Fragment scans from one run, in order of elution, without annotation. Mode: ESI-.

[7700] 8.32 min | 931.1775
487.1578	26
565.0347	52
730.0825	26
730.1015	39
748.1089	65
829.2534	52
829.2777	26
829.3020	26
869.2697	39
869.2986	26
870.2476	26
870.3098	26
871.2386	26
871.2925	100
911.2677	39
913.2581	39
913.2921	65
929.2899	52

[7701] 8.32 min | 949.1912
216.9244	12
280.0375	12
381.9772	12
381.9910	6
399.9969	12
400.0081	12
547.0107	6
565.0247	23
565.0480	23
582.8723	6
583.0351	12
583.0588	54
748.0859	23
748.1243	37
766.1258	100
767.1295	12
871.2593	12
949.1804	33

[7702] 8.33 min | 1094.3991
565.0413	10
565.0547	10
748.1051	10
748.1359	10
766.1102	10
774.1469	10
851.2106	10
911.1701	10
931.1584	14
931.1798	10
931.2227	10
931.2999	10
949.1588	10
975.1612	10
975.1832	14
1034.2396	19
1034.2758	63
1094.3999	100

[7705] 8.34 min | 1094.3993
748.1016	3
827.2723	3
851.2069	5
869.2659	5
911.2723	6
911.2978	5
929.2903	3
929.3245	4
931.1802	5
931.1845	3
975.1880	3
975.2143	3
988.3300	3
1034.2853	24
1035.2797	4
1035.3204	3
1076.3558	5
1094.3958	100

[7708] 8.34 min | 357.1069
59.0136	33
78.9614	100
96.9674	67
131.0793	33
132.0786	33
134.0447	33

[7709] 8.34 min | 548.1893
78.9564	67
96.9716	100
122.9813	67
168.0453	33
202.9458	33
280.0189	33
280.0353	33
306.0404	33

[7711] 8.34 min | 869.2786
383.1152	50
485.1442	50
545.1525	50
707.2003	100
707.2413	100

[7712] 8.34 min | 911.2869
161.0432	11
179.0505	16
179.0636	11
280.0377	11
323.0927	21
341.1078	21
413.1344	11
425.0980	11
425.1357	11
485.1442	41
485.1628	21
748.1055	21
748.1324	16
827.2359	60
827.3087	16
851.2111	21
869.2866	27
911.2850	100

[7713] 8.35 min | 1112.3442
63.9193	8
96.9702	16
161.0414	8
179.0618	16
341.1078	16
485.1504	16
827.2602	33
869.2618	41
911.2723	41
911.3105	16
929.1618	16
929.1918	25
929.2774	100
1014.2513	16
1014.2916	64
1014.3274	16
1052.3580	16
1112.3466	68

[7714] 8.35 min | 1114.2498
78.9601	13
280.0259	13
748.0747	13
748.1093	13
748.1324	13
869.2659	13
911.2893	13
913.1227	26
913.1651	26
913.2119	13
914.1930	26
929.2903	26
930.2800	13
931.1716	65
931.2188	26
931.2789	26
931.3174	26
1114.2406	100

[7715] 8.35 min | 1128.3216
869.2825	1
911.2639	1
911.3020	1
929.2946	2
1110.2949	1
1124.7012	1
1124.7435	1
1124.7766	1
1128.3137	100

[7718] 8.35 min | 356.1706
59.0115	25
78.9589	75
96.9702	50
131.0873	100
134.0496	50
156.0839	25
173.0973	50

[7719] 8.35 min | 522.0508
96.9647	67
96.9743	67
131.0809	67
158.9301	33
173.0992	33
241.0060	33
304.0551	33
320.9671	33
338.8616	33
338.9832	100
424.0095	33

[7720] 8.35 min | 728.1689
78.9564	25
96.9688	75
178.9716	50
242.9426	50
248.0126	25
280.0236	25
306.0479	25
338.9909	25
381.9803	100
426.0025	50
485.0762	50
527.0867	25
565.0184	50
565.0417	50

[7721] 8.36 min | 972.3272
280.0377	8
485.1350	8
486.1476	8
565.0450	8
790.0306	8
790.0661	8
793.2408	16
793.2922	8
794.2463	16
828.2427	8
828.2953	16
911.2429	16
911.3065	8
912.2484	25
912.2823	33
972.3293	100

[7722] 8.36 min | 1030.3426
96.9674	10
176.9378	10
194.9413	10
280.0495	10
323.0851	10
827.2482	19
827.2886	10
847.1412	10
848.0207	10
848.0861	19
869.2827	19
911.2853	39
912.2399	10
929.3033	100
930.2888	29
930.3231	19
972.3206	19
1030.3352	19

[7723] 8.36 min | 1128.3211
341.0923	1
612.8469	1
680.9626	1
827.2361	1
827.2725	1
911.2598	1
929.2648	2
929.3376	1
930.3016	1
1021.2984	1
1036.8901	1
1110.2717	1
1110.2998	1
1110.3466	1
1110.3981	1
1124.7108	1
1124.7579	1
1128.3092	100

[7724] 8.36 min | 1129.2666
96.9674	50
194.9453	50
280.0377	50
615.5144	50
618.4951	50
911.2725	50
930.2759	50
1031.1427	100
1111.2926	100
1111.3301	50

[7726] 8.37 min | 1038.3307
96.9716	3
194.9433	3
280.0307	3
306.0479	3
554.1724	3
628.1494	5
672.1872	5
744.1562	3
766.1418	5
811.2655	3
837.2241	5
842.0815	3
842.1509	11
855.1431	3
855.2294	5
927.2184	3
937.2533	8
1038.3340	100

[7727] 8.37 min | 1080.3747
96.9647	2
194.9354	1
280.0307	2
988.2861	1
988.3435	1
1034.2675	2
1038.2977	1
1038.3203	1
1062.3142	1
1062.3828	2
1063.1250	1
1076.9508	1
1080.3751	100

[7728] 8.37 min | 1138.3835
71.0895	3
194.9453	8
955.1949	3
1018.3189	5
1018.3503	3
1040.2954	3
1040.3271	3
1041.2247	5
1078.1824	3
1080.3519	5
1080.3843	5
1080.4166	5
1080.4443	3
1081.3499	3
1087.9210	3
1120.3279	3
1120.3561	5
1138.3850	100

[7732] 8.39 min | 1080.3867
78.9602	3
97.0394	2
99.0554	2
102.0041	2
105.9976	2
128.0358	6
143.0491	6
160.0072	3
168.0435	10
175.0197	3
179.0468	6
210.0857	4
254.0748	4
272.0908	6
304.0600	10
306.0725	3
1062.3601	3
1080.3890	100

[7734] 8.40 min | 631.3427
78.9614	5
168.0435	5
169.0432	5
204.9867	7
265.0583	10
271.1066	7
345.0196	3
384.1805	10
428.2153	9
447.9958	11
448.0969	3
498.2836	3
569.3051	10
569.3386	3
587.3082	19
587.3491	9
613.3376	9
631.3371	100

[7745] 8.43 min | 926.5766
96.9605	5
96.9674	5
176.9266	5
176.9453	10
194.9453	53
280.0378	26
359.9876	5
378.0086	14
543.0779	10
561.0607	10
628.1494	10
646.1633	33
744.1447	32
744.1715	24
829.1974	14
829.2257	24
829.2742	10
926.5811	100

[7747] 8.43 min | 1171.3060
194.9511	5
926.5768	5
989.3376	5
989.3819	10
990.3810	5
1171.3083	100

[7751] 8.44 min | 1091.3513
467.1440	3
485.1443	3
503.1476	3
503.1634	2
647.1960	4
647.2210	2
989.2670	2
989.3333	10
990.3323	3
1031.3142	54
1032.2621	2
1032.3163	8
1032.3929	3
1073.3479	43
1074.3057	5
1074.3701	2
1074.3977	2
1091.3395	100

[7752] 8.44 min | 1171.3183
341.0975	3
988.0167	3
988.0432	3
989.3023	3
1031.2330	3
1031.3097	10
1073.0809	3
1073.3341	10
1073.3801	3
1074.3470	7
1091.3163	10
1091.3719	10
1091.3905	3
1091.5809	7
1111.2458	3
1135.2203	3
1167.5651	3
1171.3275	100

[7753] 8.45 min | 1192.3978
254.9087	4
989.2758	4
1010.0941	4
1031.3187	9
1072.2019	4
1073.2972	9
1073.3387	21
1091.3302	100
1092.2959	9
1092.3378	13
1092.3656	4
1094.1821	4
1094.2286	4
1133.1902	4
1133.2563	13
1156.1708	4
1171.2554	4
1171.4286	4

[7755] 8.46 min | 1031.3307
971.1465	1
971.1859	1
1028.0720	1
1031.3230	100

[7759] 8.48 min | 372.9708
59.0135	30
67.0183	5
78.9613	40
85.0281	9
96.9714	17
111.0101	100
112.0131	5
112.0354	17
114.0538	5
129.0200	9
154.9936	9
155.0163	13
198.9578	49
198.9994	9
253.0652	9
257.1115	9
275.0605	9
286.0796	9

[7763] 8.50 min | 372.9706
59.0136	22
67.0195	5
68.0530	3
78.9526	5
91.0244	5
96.9701	8
111.0072	100
112.0415	11
128.0325	5
145.1050	5
154.9972	8
155.0235	5
173.0122	5
198.9540	16
199.0036	8
199.9502	5
257.1073	5
311.0928	5

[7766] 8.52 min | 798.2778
78.9563	16
78.9663	16
122.9890	24
161.0467	16
168.0415	24
179.0579	24
218.8845	16
263.0715	16
323.0975	41
323.1101	16
341.1050	33
485.1378	24
503.1472	33
503.1598	24
647.2026	33
687.7072	24
708.7402	33
798.2860	100

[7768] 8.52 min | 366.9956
59.0179	66
74.0096	66
78.9551	66
78.9651	66
86.0223	34
87.0562	34
96.9701	66
99.0512	34
111.0072	66
114.0584	100
128.0357	66
151.9770	34
153.0650	34
154.9990	34
158.9176	34
171.0678	34
171.0788	66
238.8858	100

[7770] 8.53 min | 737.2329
119.0383	12
161.0449	12
179.0579	53
263.0739	19
323.0975	51
324.0934	15
341.1102	100
383.1122	19
485.1378	19
486.1535	19
503.1693	25
504.1627	19
575.1902	15
596.1810	30
596.6855	97
597.1936	15
647.1669	19
647.1919	19

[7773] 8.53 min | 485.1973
128.0325	50
175.0233	25
179.0560	50
179.0654	25
221.0686	100
273.0881	25
307.0588	25
309.0738	25
323.1329	25

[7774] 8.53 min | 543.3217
221.0602	25
305.1266	25
428.2906	25
485.1904	100
485.2028	50
543.3297	75

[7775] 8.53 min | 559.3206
176.9302	50
346.0536	50
529.3016	100
541.2650	50
543.3264	100

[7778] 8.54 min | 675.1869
78.9588	20
96.9688	100
125.0200	20
179.0504	20
203.9518	20
306.0698	20
383.1205	20
384.9709	20
485.1471	20
491.8957	20
503.1599	40
606.0615	80
607.0477	20
629.1847	20
675.1846	20

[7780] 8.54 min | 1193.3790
78.9526	1
280.0375	1
647.2098	1
664.3553	1
1151.3684	1
1151.4590	1
1189.6238	1
1193.3827	100

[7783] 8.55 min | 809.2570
125.0265	49
168.0400	49
179.0525	32
263.0742	32
323.0930	49
341.1029	32
413.1348	32
467.1353	49
485.1571	82
647.1893	32
665.1895	32
665.2040	65
687.7413	32
737.1968	32
737.2502	49
791.2204	32
791.2480	32
809.2543	100

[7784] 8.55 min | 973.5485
241.0520	7
790.9556	4
791.1058	4
791.2322	4
811.2061	7
970.5082	7
973.5485	100

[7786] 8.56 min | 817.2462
78.9615	18
78.9664	6
96.9703	100
179.0582	16
223.9004	6
225.8389	6
227.8197	6
263.0697	10
280.0332	50
280.0520	16
323.0980	13
334.8516	6
450.8378	10
485.1385	10
633.8820	13
677.1989	16
737.2426	10
791.2362	10

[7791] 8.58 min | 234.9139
78.9576	100

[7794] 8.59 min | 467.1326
59.0115	50
71.0113	50
78.9589	100
113.0283	50
119.0337	50
125.0185	50
128.0278	50
156.9328	50
175.0122	50
179.0504	50
218.8825	50
221.0645	50
272.0744	100
304.0550	50
306.0674	50

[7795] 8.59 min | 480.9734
78.9601	38
105.9917	19
125.0310	19
128.0373	38
131.0294	19
138.9845	19
143.0524	57
158.9211	19
160.0035	19
175.0178	19
179.0467	38
253.0500	57
254.0747	38
272.0791	38
272.0953	38
304.0525	38
306.0748	100
444.9434	95

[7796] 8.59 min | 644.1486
254.0837	100
286.0420	50
306.0601	50
306.0895	100
338.0317	50
444.9612	50
482.0757	50
644.1501	100

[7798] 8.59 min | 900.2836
96.9702	100
280.0305	100
397.0069	100
486.1505	100
664.0803	100
664.1238	100
778.7437	100
780.3248	100
828.2222	100
870.2769	100

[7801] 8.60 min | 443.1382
78.9564	33
99.0107	33
159.0150	33
159.0310	33
221.0582	33
221.0749	100
222.0684	33

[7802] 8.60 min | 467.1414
73.0265	50
119.0352	50
159.0257	50
161.0450	100
179.0561	50
210.0938	50
221.0624	50
304.0403	50

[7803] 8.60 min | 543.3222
304.0550	100
369.1251	100

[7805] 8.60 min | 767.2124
179.0580	100
216.9265	33
323.0850	67
323.1078	33
341.1104	100
485.1441	67
603.8981	33
665.1924	33
677.1908	33
677.2201	33
677.7065	33
707.2076	67
707.2263	33
708.2056	33
737.1998	100
737.2303	67
737.6806	33
737.7035	33

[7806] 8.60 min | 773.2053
125.0232	50
272.0860	50
611.1156	100
611.1573	50
647.1778	50
647.2136	50
729.2136	50
729.4071	100

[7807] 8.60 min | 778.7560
216.9307	100
314.8938	100
323.1027	100
341.0948	100
497.9540	100
647.1564	100
688.7064	100
697.7147	100

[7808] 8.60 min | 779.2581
179.0523	50
314.8963	100
485.1472	50
773.1700	50
773.2012	50
779.2535	100

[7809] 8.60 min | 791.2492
119.0383	17
125.0263	67
168.0434	34
179.0542	34
221.0540	17
263.0762	34
306.0404	17
323.1052	34
341.0948	17
413.1029	17
467.1195	34
485.1410	34
485.1689	17
628.1421	17
647.1957	100
648.1898	17
773.2091	17

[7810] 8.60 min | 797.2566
125.0248	33
179.0542	33
263.0694	33
323.1052	67
341.1026	33
413.1200	33
467.1408	100
485.1379	100
485.1720	67
647.1885	100
665.1815	33
737.1960	67
738.2455	33

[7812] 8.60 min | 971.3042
341.1129	33
426.0255	33
485.1410	67
485.1627	100
737.2036	33
788.1159	33
809.2613	100
827.2438	67
881.8137	33
899.2487	33
899.2823	33
900.2771	33
953.2369	33
953.3151	33
971.3127	33

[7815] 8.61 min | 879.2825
168.0416	76
179.0561	100
221.0603	26
263.0603	26
323.1027	50
341.0974	50
341.1130	76
383.1097	26
425.1241	26
485.1380	100
566.1711	50
665.2070	50
678.9875	50
697.0024	50
737.2304	50
768.7574	50
769.2484	50
789.7499	50

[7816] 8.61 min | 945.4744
96.9633	8
744.9611	8
763.1498	8
763.2003	8
847.9182	8
848.0818	8
927.4449	8
945.4701	100

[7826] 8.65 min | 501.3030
111.0116	100
195.1138	100
256.1213	50
270.1424	50
300.8730	100
318.8606	50
318.8832	50
410.1435	50
466.2571	100

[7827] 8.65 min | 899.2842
179.0447	33
263.0714	33
323.0822	67
323.1050	67
341.0867	33
413.1140	33
467.1404	33
485.1066	33
485.1530	100
503.1628	33
545.1619	33
665.2028	67
758.7420	67
779.7551	100
827.2554	100
827.2877	67
839.2287	67
839.2572	100

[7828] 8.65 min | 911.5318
96.9673	100
485.1283	100
727.9690	100
748.1086	100
819.8760	100
827.2513	100

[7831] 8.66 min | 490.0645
78.9601	100
111.0042	50
134.0462	50
166.9758	100
410.0837	50
429.1195	50
472.0305	50

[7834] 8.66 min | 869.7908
179.0635	14
263.0692	29
323.0873	14
341.1023	43
425.1208	29
485.1376	29
503.1596	29
647.2059	43
740.2698	43
740.2927	29
759.2375	43
779.2373	29
827.2554	29
839.2572	29
839.7213	29
839.7620	100
840.2507	43
840.2915	29

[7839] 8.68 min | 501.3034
78.9563	33
96.9687	67
128.0340	67
145.1016	33
158.9211	33
180.9034	33
195.1099	100
210.0835	33
238.1154	67
238.1306	67
256.1349	33
270.1494	100
270.1609	33
272.0859	33
300.8682	100
318.8456	33
318.8682	33
318.8808	33

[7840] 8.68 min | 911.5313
565.0446	4
668.1235	4
728.0905	4
728.1550	4
728.8073	4
911.5305	100

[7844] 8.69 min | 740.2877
155.0515	18
210.0876	2
261.1289	2
306.0674	2
356.8617	2
400.2612	4
401.1303	4
417.1740	2
433.0701	2
433.1022	4
435.1076	4
515.2977	8
611.1399	6
611.1608	4
694.3042	4
706.2961	16
707.2897	4
740.2932	100

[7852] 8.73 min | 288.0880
42.9999	5
68.0495	10
78.9588	41
96.9701	5
112.0385	100
115.0209	10
141.0344	7
141.0445	5
154.0349	10
156.9451	7
158.9264	7
181.9387	7
182.9275	5
191.9667	5
197.9564	10
198.0533	5
200.0695	20
225.9653	7

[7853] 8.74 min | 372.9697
43.0027	3
59.0125	11
67.0172	8
78.9601	3
85.0308	8
96.9729	5
111.0072	100
112.0088	3
112.0385	5
129.0170	3
145.0932	3
155.0008	8
155.0130	6
173.0048	3
198.9540	20
199.0056	5
199.9502	3
234.9108	3

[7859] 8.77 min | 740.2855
111.0546	1
155.0480	11
285.0542	1
356.8457	1
356.8563	1
401.1275	1
433.0992	2
435.1105	1
467.0861	2
539.8831	1
611.1468	1
681.2519	1
694.2894	1
706.2997	20
707.2934	3
723.2722	5
737.9514	2
740.2893	100

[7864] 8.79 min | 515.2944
41.9996	2
78.9613	2
111.0131	2
114.0193	15
120.0136	2
131.0453	5
166.0944	5
167.0429	2
201.1340	4
211.1498	2
215.1460	5
382.2625	22
399.0192	4
400.2635	62
401.2762	5
497.2764	4
497.2983	5
515.2939	100

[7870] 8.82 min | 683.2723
61.9905	4
114.0568	4
119.0336	4
150.0602	6
174.0783	4
219.1089	7
243.1109	4
243.1262	4
261.1309	99
262.1264	4
343.1528	7
370.1783	4
412.1948	6
430.1971	4
490.1672	4
605.2829	100
606.2823	4
639.2693	4

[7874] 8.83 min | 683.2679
61.9916	2
114.0568	3
119.0366	10
150.0549	11
219.1109	3
228.0356	2
234.0950	2
243.1261	3
260.3118	2
261.1309	100
343.1449	6
412.1918	16
430.1970	5
490.1609	4
605.2862	83
606.3030	5
639.2692	8
683.2624	13

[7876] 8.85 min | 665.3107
59.0179	3
89.0245	3
114.0538	4
119.0243	3
119.0412	4
150.0498	6
219.1026	4
261.1286	100
262.1354	4
298.9359	4
300.8680	4
318.8780	10
332.8944	4
343.1553	10
412.1833	4
482.9517	4
501.9214	4
605.2897	21

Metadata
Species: Homo sapiens
Instrument: ABI Sciex 6600 TripleTOF
Material: Cultured cells
Strain: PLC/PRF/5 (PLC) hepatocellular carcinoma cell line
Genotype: circLARP2 knockout
This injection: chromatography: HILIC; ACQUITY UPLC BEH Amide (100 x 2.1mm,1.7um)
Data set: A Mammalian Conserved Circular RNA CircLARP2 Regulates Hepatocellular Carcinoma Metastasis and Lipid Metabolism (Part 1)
